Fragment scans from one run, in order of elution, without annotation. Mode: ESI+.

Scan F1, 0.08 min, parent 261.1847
103.9209 -> I=4, 116.0543 -> I=9, 149.0252 -> I=30, 175.0589 -> I=5, 205.1245 -> I=10, 261.1845 -> I=100

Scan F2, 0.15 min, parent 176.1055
82.0539 -> I=27, 88.0230 -> I=23, 93.0458 -> I=7, 94.0538 -> I=19, 95.0616 -> I=16, 108.0697 -> I=25, 134.0715 -> I=45, 135.0792 -> I=100, 161.0842 -> I=6, 176.1081 -> I=61

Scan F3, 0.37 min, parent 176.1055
82.0539 -> I=36, 88.0228 -> I=37, 93.0461 -> I=14, 94.0540 -> I=26, 95.0616 -> I=13, 108.0696 -> I=32, 134.0730 -> I=54, 135.0792 -> I=100, 149.0244 -> I=12, 176.1059 -> I=91

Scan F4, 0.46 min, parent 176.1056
82.0539 -> I=25, 87.0452 -> I=6, 88.0231 -> I=30, 94.0541 -> I=23, 95.0613 -> I=6, 108.0697 -> I=24, 133.0663 -> I=6, 134.0712 -> I=52, 135.0790 -> I=100, 176.1055 -> I=78

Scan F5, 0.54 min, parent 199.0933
95.0496 -> I=63, 99.0455 -> I=42, 109.0651 -> I=49, 111.0444 -> I=37, 125.0613 -> I=37, 137.0597 -> I=53, 153.0565 -> I=46, 154.0882 -> I=35, 155.0704 -> I=46, 199.0971 -> I=100

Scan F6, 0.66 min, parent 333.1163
85.0299 -> I=10, 86.0978 -> I=11, 137.0597 -> I=66, 155.0341 -> I=16, 156.0767 -> I=36, 173.1057 -> I=10, 261.1306 -> I=68, 262.1380 -> I=10, 289.1256 -> I=100, 290.1301 -> I=13

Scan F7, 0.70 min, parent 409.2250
89.0611 -> I=19, 133.0861 -> I=23, 167.0726 -> I=29, 168.0739 -> I=9, 211.0986 -> I=5, 239.1264 -> I=5, 239.1488 -> I=100, 240.1528 -> I=15, 284.2067 -> I=73, 285.2092 -> I=13

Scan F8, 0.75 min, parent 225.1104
87.0448 -> I=9, 95.0507 -> I=9, 103.0394 -> I=8, 109.0649 -> I=8, 137.0603 -> I=10, 154.0861 -> I=15, 163.0988 -> I=9, 167.0726 -> I=14, 179.0724 -> I=12, 225.1132 -> I=100

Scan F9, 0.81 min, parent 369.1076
114.0933 -> I=32, 132.1040 -> I=70, 152.0399 -> I=15, 169.0669 -> I=39, 195.0467 -> I=100, 206.0578 -> I=14, 207.0663 -> I=21, 212.0736 -> I=29, 308.1334 -> I=28, 326.1432 -> I=16

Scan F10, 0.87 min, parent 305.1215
102.0918 -> I=23, 103.0962 -> I=7, 125.0615 -> I=6, 143.0720 -> I=9, 169.0879 -> I=8, 187.0965 -> I=100, 217.1084 -> I=9, 249.0448 -> I=7, 259.1190 -> I=8, 305.1257 -> I=95

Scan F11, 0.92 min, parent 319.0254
86.0976 -> I=5, 87.0567 -> I=14, 88.0404 -> I=8, 89.0612 -> I=9, 187.0985 -> I=8, 200.1299 -> I=5, 237.0569 -> I=11, 259.1178 -> I=7, 303.1434 -> I=5, 319.0255 -> I=100

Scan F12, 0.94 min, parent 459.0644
185.0121 -> I=12, 203.0226 -> I=65, 221.0332 -> I=43, 249.0468 -> I=54, 267.0572 -> I=100, 285.0678 -> I=19, 349.0291 -> I=24, 377.0941 -> I=25, 395.1042 -> I=12, 459.0667 -> I=34

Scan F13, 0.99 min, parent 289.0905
87.0558 -> I=11, 123.0457 -> I=7, 139.0407 -> I=13, 171.1016 -> I=3, 186.1238 -> I=6, 231.0840 -> I=12, 245.0440 -> I=20, 246.0475 -> I=3, 255.1449 -> I=4, 289.0895 -> I=100

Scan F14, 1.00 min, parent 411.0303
113.9652 -> I=13, 222.9755 -> I=17, 265.0189 -> I=100, 266.0255 -> I=10, 283.0302 -> I=27, 306.0454 -> I=16, 349.0368 -> I=12, 370.0070 -> I=33, 388.0208 -> I=29, 390.0235 -> I=12

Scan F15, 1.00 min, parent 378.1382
123.0445 -> I=13, 140.0468 -> I=52, 155.0702 -> I=63, 181.0494 -> I=14, 199.0600 -> I=100, 200.0637 -> I=16, 251.0796 -> I=11, 305.1584 -> I=9, 333.1529 -> I=12, 356.0682 -> I=11

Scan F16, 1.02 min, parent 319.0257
86.0974 -> I=6, 87.0568 -> I=11, 99.0455 -> I=8, 143.1197 -> I=12, 160.0624 -> I=11, 187.0993 -> I=11, 237.0563 -> I=5, 259.1191 -> I=9, 303.1414 -> I=17, 319.0254 -> I=100

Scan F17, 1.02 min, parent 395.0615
249.0466 -> I=61, 250.0493 -> I=8, 267.0572 -> I=100, 268.0604 -> I=10, 285.0677 -> I=21, 331.0242 -> I=5, 349.0296 -> I=68, 350.0326 -> I=9, 351.0338 -> I=6, 367.0406 -> I=32

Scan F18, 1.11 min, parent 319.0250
86.0977 -> I=7, 89.0610 -> I=15, 114.0928 -> I=13, 143.1178 -> I=59, 160.0604 -> I=63, 187.0990 -> I=15, 259.1155 -> I=38, 259.1693 -> I=17, 303.1407 -> I=100, 319.0257 -> I=73

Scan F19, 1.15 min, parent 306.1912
85.0298 -> I=3, 111.0220 -> I=4, 125.0615 -> I=4, 127.0389 -> I=5, 143.0722 -> I=6, 169.0882 -> I=7, 183.1159 -> I=3, 187.0964 -> I=100, 188.0999 -> I=12, 249.0459 -> I=5

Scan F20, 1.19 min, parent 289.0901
123.0443 -> I=2, 139.0390 -> I=4, 177.0437 -> I=2, 221.0703 -> I=1, 231.0839 -> I=13, 232.0871 -> I=1, 245.0446 -> I=2, 259.1151 -> I=14, 271.1235 -> I=1, 289.0894 -> I=100

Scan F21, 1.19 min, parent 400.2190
89.0612 -> I=25, 104.1084 -> I=26, 117.0185 -> I=64, 133.0872 -> I=10, 184.0732 -> I=35, 233.0734 -> I=26, 251.0843 -> I=20, 277.1009 -> I=34, 321.1227 -> I=100, 355.1671 -> I=21

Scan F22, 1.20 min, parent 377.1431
137.0610 -> I=3, 151.0403 -> I=4, 155.0716 -> I=6, 199.0631 -> I=11, 305.1569 -> I=69, 306.1651 -> I=12, 317.1272 -> I=11, 333.1520 -> I=100, 334.1615 -> I=15, 377.1483 -> I=17

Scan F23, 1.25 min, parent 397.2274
152.0450 -> I=11, 195.0460 -> I=8, 239.0907 -> I=11, 268.1743 -> I=16, 294.1546 -> I=17, 305.1617 -> I=4, 319.1390 -> I=4, 327.1389 -> I=66, 380.2071 -> I=7, 397.2281 -> I=100

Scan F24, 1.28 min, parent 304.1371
97.0054 -> I=12, 111.0209 -> I=11, 151.0390 -> I=5, 177.0434 -> I=4, 187.0967 -> I=4, 195.0809 -> I=7, 200.1674 -> I=3, 209.0944 -> I=4, 273.0941 -> I=28, 304.1363 -> I=100

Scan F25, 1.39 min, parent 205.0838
81.0712 -> I=10, 87.0454 -> I=11, 105.0713 -> I=10, 109.0663 -> I=9, 147.0416 -> I=84, 147.0826 -> I=13, 148.0472 -> I=10, 149.0961 -> I=31, 188.0734 -> I=14, 205.0867 -> I=100

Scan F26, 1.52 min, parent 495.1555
89.0611 -> I=18, 125.0018 -> I=7, 133.0861 -> I=13, 169.0277 -> I=3, 177.1138 -> I=2, 217.1080 -> I=5, 251.1509 -> I=6, 349.1840 -> I=11, 451.1942 -> I=20, 495.1561 -> I=100

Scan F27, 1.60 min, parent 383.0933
85.0296 -> I=5, 87.0451 -> I=11, 89.0609 -> I=10, 126.0563 -> I=5, 183.1131 -> I=22, 184.1332 -> I=46, 185.1388 -> I=14, 234.1273 -> I=10, 252.1340 -> I=26, 383.0934 -> I=100

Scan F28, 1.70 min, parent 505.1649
89.0610 -> I=3, 120.0821 -> I=3, 123.0454 -> I=2, 137.0597 -> I=11, 139.0408 -> I=8, 185.0823 -> I=3, 203.0526 -> I=100, 204.0591 -> I=7, 325.1057 -> I=14, 505.1671 -> I=59

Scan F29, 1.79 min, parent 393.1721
149.0234 -> I=67, 150.0270 -> I=37, 163.0751 -> I=42, 167.0703 -> I=85, 195.1015 -> I=36, 213.1121 -> I=100, 214.1156 -> I=47, 305.1569 -> I=61, 335.1677 -> I=27, 347.1678 -> I=59

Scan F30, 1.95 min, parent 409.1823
86.0617 -> I=7, 87.0455 -> I=9, 89.0603 -> I=12, 99.0455 -> I=6, 133.0871 -> I=5, 278.1611 -> I=75, 279.1688 -> I=8, 368.2274 -> I=15, 391.1941 -> I=100, 392.1972 -> I=24

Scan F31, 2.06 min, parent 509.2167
89.0604 -> I=5, 103.0395 -> I=4, 151.0390 -> I=7, 211.0791 -> I=4, 295.1324 -> I=6, 437.2356 -> I=58, 438.2383 -> I=13, 465.2304 -> I=100, 466.2338 -> I=30, 509.2208 -> I=15

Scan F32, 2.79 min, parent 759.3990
86.0977 -> I=1, 87.0454 -> I=2, 89.0602 -> I=2, 133.0871 -> I=1, 167.0717 -> I=1, 181.0498 -> I=3, 701.3928 -> I=21, 702.3956 -> I=8, 703.4148 -> I=1, 759.3979 -> I=100

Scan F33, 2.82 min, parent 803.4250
86.0977 -> I=1, 89.0604 -> I=2, 133.0875 -> I=1, 745.4184 -> I=17, 746.4220 -> I=7, 747.4334 -> I=1, 803.4240 -> I=100

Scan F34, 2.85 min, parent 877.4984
89.0611 -> I=1, 877.4973 -> I=100

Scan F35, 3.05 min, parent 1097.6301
86.0975 -> I=1, 89.0610 -> I=2, 186.0522 -> I=1, 296.1086 -> I=1, 377.1947 -> I=1, 515.5995 -> I=1, 525.8567 -> I=1, 542.8317 -> I=1, 670.4163 -> I=1, 1097.6288 -> I=100

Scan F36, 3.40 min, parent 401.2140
83.0861 -> I=3, 89.0602 -> I=7, 95.0859 -> I=2, 133.0858 -> I=3, 167.0703 -> I=3, 329.1931 -> I=76, 330.1964 -> I=15, 331.2090 -> I=31, 349.2013 -> I=3, 401.2144 -> I=100

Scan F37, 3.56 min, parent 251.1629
85.0653 -> I=13, 93.0703 -> I=29, 99.0445 -> I=15, 107.0858 -> I=15, 123.0806 -> I=19, 125.0962 -> I=28, 133.1011 -> I=22, 151.1116 -> I=17, 175.1117 -> I=14, 251.1618 -> I=100

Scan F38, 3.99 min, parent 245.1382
83.0861 -> I=38, 97.1016 -> I=75, 107.0871 -> I=19, 124.0871 -> I=17, 125.0962 -> I=100, 126.0996 -> I=11, 171.1017 -> I=16, 189.1121 -> I=86, 190.1184 -> I=11, 227.1312 -> I=10

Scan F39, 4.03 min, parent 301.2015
81.0705 -> I=47, 83.0862 -> I=42, 93.0704 -> I=32, 95.0860 -> I=42, 107.0860 -> I=35, 121.1014 -> I=36, 129.0911 -> I=39, 137.0598 -> I=100, 163.1481 -> I=57, 245.1746 -> I=75

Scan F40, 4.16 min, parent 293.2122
81.0705 -> I=55, 93.0703 -> I=49, 95.0496 -> I=48, 95.0860 -> I=68, 107.0859 -> I=62, 109.1015 -> I=50, 123.0806 -> I=47, 151.1117 -> I=68, 277.2205 -> I=51, 293.2160 -> I=100

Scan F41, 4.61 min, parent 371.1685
81.0705 -> I=3, 95.0860 -> I=3, 109.1015 -> I=2, 289.1125 -> I=4, 307.1247 -> I=31, 308.1278 -> I=5, 325.1353 -> I=100, 326.1384 -> I=19, 327.1325 -> I=4, 343.1459 -> I=8

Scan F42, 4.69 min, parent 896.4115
111.0443 -> I=12, 155.0702 -> I=62, 156.0736 -> I=5, 173.0808 -> I=100, 174.0841 -> I=8, 217.1070 -> I=32, 345.1540 -> I=34, 346.1573 -> I=6, 389.1801 -> I=11, 517.2277 -> I=10

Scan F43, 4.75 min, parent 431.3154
81.0704 -> I=3, 83.0869 -> I=3, 89.0602 -> I=5, 95.0870 -> I=3, 119.0857 -> I=3, 133.0649 -> I=15, 149.0233 -> I=13, 254.2476 -> I=100, 255.2509 -> I=21, 298.2740 -> I=6

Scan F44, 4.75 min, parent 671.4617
87.0457 -> I=31, 89.0613 -> I=100, 101.0614 -> I=41, 103.0771 -> I=15, 117.0929 -> I=37, 131.0723 -> I=72, 133.0879 -> I=44, 173.0838 -> I=13, 177.1151 -> I=16, 189.1123 -> I=22

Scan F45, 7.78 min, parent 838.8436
80.9491 -> I=10, 89.0610 -> I=11, 90.9782 -> I=27, 115.0770 -> I=10, 117.0928 -> I=12, 158.9642 -> I=42, 226.9514 -> I=100, 286.9950 -> I=15, 362.9264 -> I=28, 430.9212 -> I=14

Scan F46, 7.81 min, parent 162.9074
90.9482 -> I=13, 100.0247 -> I=7, 105.0350 -> I=9, 113.9639 -> I=100, 117.9801 -> I=5, 118.9677 -> I=6, 119.9754 -> I=6, 131.9743 -> I=48, 139.9839 -> I=6, 148.0888 -> I=6

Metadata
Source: Homo sapiens
Acquired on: Q Exactive
Study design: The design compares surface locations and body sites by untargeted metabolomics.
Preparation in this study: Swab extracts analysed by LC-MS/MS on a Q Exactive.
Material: skin swab
Project: MS Human habitat Group 3
Repository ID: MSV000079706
